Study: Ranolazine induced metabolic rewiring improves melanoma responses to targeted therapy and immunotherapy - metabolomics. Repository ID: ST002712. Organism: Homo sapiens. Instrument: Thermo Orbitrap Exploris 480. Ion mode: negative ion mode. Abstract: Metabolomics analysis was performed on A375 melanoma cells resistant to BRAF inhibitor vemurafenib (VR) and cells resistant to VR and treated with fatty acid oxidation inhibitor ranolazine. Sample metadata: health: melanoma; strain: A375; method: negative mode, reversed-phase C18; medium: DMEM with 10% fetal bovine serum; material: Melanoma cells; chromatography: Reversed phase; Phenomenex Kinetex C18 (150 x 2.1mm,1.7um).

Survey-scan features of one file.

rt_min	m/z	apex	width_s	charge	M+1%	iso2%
2.33	256.846	1.2e5	1	-	-	-
2.33	760.946	8.7e4	3	-	-	-
2.33	525.201	6.4e5	17	-	-	-
2.33	227.400	5.3e5	3	-	-	-
2.33	389.292	5.1e5	4	-	-	-
2.33	471.264	4.7e5	21	-	-	-
2.33	611.384	2.9e5	28	-	-	-
2.33	405.304	2.7e5	20	-	-	-
2.33	758.579	2.6e5	4	1	37	-
2.33	426.187	2.5e5	13	-	-	-
2.33	535.403	2.0e5	11	1	38	-
2.33	461.203	1.9e5	5	-	-	-
2.33	97.328	1.7e5	6	-	-	-
2.33	472.258	1.7e5	6	-	-	-
2.33	527.253	1.7e5	16	-	-	-
2.33	166.994	1.4e5	10	-	-	-
2.33	379.244	1.3e5	4	-	-	-
2.33	787.550	1.2e5	5	-	-	-
2.33	435.296	1.2e5	2	-	-	-
2.33	84.009	1.1e5	4	-	-	-
2.33	93.824	8.9e4	2	-	-	-
2.33	719.908	8.8e4	3	-	-	-
2.33	128.035	8.8e4	13	-	-	-
2.33	705.508	8.5e4	3	-	-	-
2.33	735.518	8.4e4	7	-	-	-
2.33	561.438	8.3e4	11	-	-	-
2.33	131.990	7.2e4	4	-	-	-
2.33	74.025	6.9e4	2	-	-	-
2.33	207.106	6.2e4	3	-	-	-
2.33	277.184	5.6e4	3	-	-	-
2.33	449.312	1.0e5	1	-	-	-
2.33	475.183	8.4e4	2	-	-	-
2.34	515.450	6.3e5	3	1	27	-
2.34	491.359	1.7e5	3	-	-	-
2.34	355.249	1.5e5	2	-	-	-
2.34	98.025	7.9e4	8	-	-	-
2.34	267.158	7.7e4	2	-	-	-
2.34	530.228	5.8e4	4	-	-	-
2.34	366.222	8.1e5	2	-	-	-
2.34	433.317	6.0e5	2	-	-	-
2.34	419.302	5.2e5	4	1	26	-
2.34	319.213	4.1e5	2	-	-	-
2.34	409.273	3.0e5	2	1	28	-
2.34	734.534	1.3e5	7	-	-	-
2.34	436.292	9.8e4	5	-	-	-
2.34	395.108	6.6e4	3	-	-	-
2.34	515.235	5.5e4	4	-	-	-
2.35	116.932	2.2e5	1	-	-	-
2.35	535.274	1.2e5	2	-	-	-
2.35	390.295	1.0e5	13	-	-	-
2.35	149.995	7.8e4	4	-	-	-
2.35	281.212	6.6e4	2	-	-	-
2.35	590.339	5.6e4	3	-	-	-
2.35	869.517	3.6e5	3	1	49	20
2.35	433.103	2.1e5	1	-	-	-
2.35	104.954	7.2e4	2	-	-	-
2.35	145.051	5.9e4	3	-	-	-
2.36	423.074	7.5e5	1	1	27	55
2.36	149.010	7.1e5	2	-	-	-
2.36	387.097	2.7e5	1	-	-	-
2.36	225.062	1.3e5	1	-	-	-
2.36	345.168	6.7e4	4	-	-	-
2.36	563.352	3.5e5	2	1	27	-
2.36	283.228	3.0e5	4	-	-	-
2.36	227.401	2.6e5	1	-	-	-
2.36	412.172	1.5e5	5	-	-	-
2.36	626.349	1.3e5	2	-	-	-
2.36	643.534	1.1e5	1	-	-	-
2.36	371.280	7.8e4	4	-	-	-
2.36	705.507	5.7e4	2	-	-	-
2.37	426.188	2.0e5	2	-	-	-
2.37	526.294	1.8e5	3	-	-	-
2.37	599.330	1.2e5	1	-	-	-
2.37	111.000	8.0e4	4	-	-	-
2.37	681.289	7.1e4	2	-	-	-
2.37	495.318	7.0e4	3	-	-	-
2.37	403.270	2.0e5	2	-	-	-
2.37	590.267	8.5e4	5	-	-	-
2.37	415.270	7.0e4	2	-	-	-
2.37	340.240	6.1e4	5	-	-	-
2.38	391.066	4.0e5	2	-	-	-
2.38	393.062	2.3e5	1	-	-	-
2.38	434.321	1.8e5	3	-	-	-
2.38	418.085	1.2e5	3	-	-	-
2.38	427.306	9.4e4	3	-	-	-
2.38	614.563	8.6e4	6	-	-	-
2.38	93.824	7.7e4	3	-	-	-
2.38	531.248	7.0e4	2	-	-	-
2.38	211.170	7.0e4	5	-	-	-
2.38	410.276	6.5e4	2	-	-	-
2.38	84.028	6.2e4	4	-	-	-
2.38	366.222	8.1e5	4	-	-	-
2.38	389.292	5.0e5	6	-	-	-
2.38	342.178	2.6e5	14	1	23	-
2.38	429.213	2.6e5	1	-	-	-
2.38	528.273	2.2e5	3	1	33	-
2.38	831.503	2.1e5	6	1	46	-
2.38	743.487	1.0e5	5	-	-	-
2.38	200.986	6.5e4	3	-	-	-
2.39	227.399	4.2e5	2	-	-	-
2.39	589.469	8.8e4	6	-	-	-
2.39	273.134	7.6e4	2	-	-	-
2.39	91.170	7.4e4	2	-	-	-
2.39	175.080	7.2e4	7	-	-	-
2.39	443.141	6.4e4	4	-	-	-
2.39	429.108	3.8e5	3	-	-	-
2.39	769.503	2.3e5	2	1	54	-
2.39	91.058	2.0e5	2	-	-	-
2.39	327.254	1.9e5	2	-	-	-
2.39	137.941	1.1e5	11	-	-	-
2.39	618.485	1.1e5	15	-	-	-
2.39	413.231	8.5e4	4	-	-	-
2.39	309.174	7.2e4	2	-	-	-
2.40	97.328	1.4e5	2	-	-	-
2.40	257.212	1.1e5	2	-	-	-
2.40	419.283	8.7e4	1	-	-	-
2.40	99.009	7.5e4	7	-	-	-
2.40	470.286	7.2e4	2	-	-	-
2.40	431.105	5.9e4	3	-	-	-
2.40	527.199	5.8e4	4	-	-	-
2.40	145.052	3.5e5	2	-	-	-
2.40	434.276	2.4e5	3	-	-	-
2.40	599.508	2.1e5	3	1	36	-
2.40	157.051	1.3e5	25	-	-	-
2.40	408.260	1.3e5	4	-	-	-
2.40	93.824	7.3e4	2	-	-	-
2.41	450.271	1.3e5	1	-	-	-
2.41	367.285	8.8e4	4	-	-	-
2.41	287.113	6.3e4	2	-	-	-
2.41	131.990	5.8e4	3	-	-	-
2.41	415.110	2.1e5	1	-	-	-
2.41	393.313	5.8e4	4	-	-	-
2.42	250.145	7.1e5	2	1	19	-
2.42	401.094	2.5e5	2	-	-	-
2.42	426.188	1.6e5	9	-	-	-
2.42	896.537	5.6e4	2	-	-	-
2.42	315.254	2.5e5	2	1	21	-
2.42	295.228	1.8e5	7	-	-	-
2.42	94.981	1.6e5	9	-	-	-
2.42	297.280	1.1e5	4	-	-	-
2.42	223.028	8.1e4	8	-	-	-
2.42	309.244	7.1e4	6	-	-	-
2.42	407.257	7.7e5	3	-	-	-
2.42	409.254	2.2e5	3	-	-	-
2.42	299.223	1.7e5	2	-	-	-
2.42	97.328	1.5e5	5	-	-	-
2.42	845.534	9.4e4	3	-	-	-
2.42	671.466	8.3e4	5	-	-	-
2.42	133.992	6.9e4	22	-	-	-
2.42	653.358	6.9e4	2	-	-	-
2.42	392.292	6.3e4	8	-	-	-
2.42	759.509	5.8e4	2	-	-	-
2.43	283.228	2.7e5	4	-	-	-
2.43	598.370	6.2e4	2	-	-	-
2.43	200.174	3.1e5	1	-	-	-
2.43	489.129	2.1e5	1	-	-	-
2.43	359.244	1.5e5	1	-	-	-
2.43	475.113	1.1e5	1	-	-	-
2.43	536.283	6.2e4	2	-	-	-
2.43	363.185	6.0e4	2	-	-	-
2.44	307.200	7.7e4	4	-	-	-
2.44	442.266	6.5e4	4	-	-	-
2.44	557.479	5.7e4	1	-	-	-
2.44	505.375	5.5e5	2	1	27	-
2.44	281.173	3.1e5	1	-	-	-
2.44	388.155	2.7e5	2	-	-	-
2.44	607.443	2.2e5	1	1	44	-
2.44	673.563	2.0e5	2	-	-	-
2.44	565.342	1.4e5	1	-	-	-
2.44	267.158	1.3e5	1	-	-	-
2.44	401.141	1.2e5	16	-	-	-
2.44	361.187	9.0e4	1	-	-	-
2.44	389.336	6.0e4	3	-	-	-
2.44	74.025	5.8e4	5	-	-	-
2.44	207.051	5.7e4	3	-	-	-
2.45	366.222	7.1e5	6	-	-	-
2.45	345.228	2.0e5	2	-	-	-
2.45	425.327	9.4e4	3	-	-	-
2.45	330.292	6.2e4	5	-	-	-
2.45	243.124	5.8e4	3	-	-	-
2.45	134.866	5.5e4	3	-	-	-
2.45	317.197	7.0e5	2	1	18	-
2.45	98.171	4.1e5	1	-	-	-
2.45	331.213	4.1e5	2	-	-	-
2.45	101.061	1.1e5	2	-	-	-
2.45	115.004	1.0e5	9	-	-	-
2.45	463.292	1.0e5	3	-	-	-
2.45	185.082	7.5e4	8	-	-	-
2.45	512.290	6.1e4	2	-	-	-
2.46	303.181	5.3e5	2	1	18	-
2.46	98.283	3.1e5	1	-	-	-
2.46	95.280	2.8e5	1	-	-	-
2.46	449.276	1.4e5	4	-	-	-
2.46	309.174	8.6e4	10	-	-	-
2.46	345.168	5.5e4	2	-	-	-
2.46	115.076	9.4e4	2	-	-	-
2.46	439.247	8.8e4	6	-	-	-
2.46	99.020	7.2e4	4	-	-	-
2.47	298.247	1.9e5	3	-	-	-
2.47	95.392	1.6e5	3	-	-	-
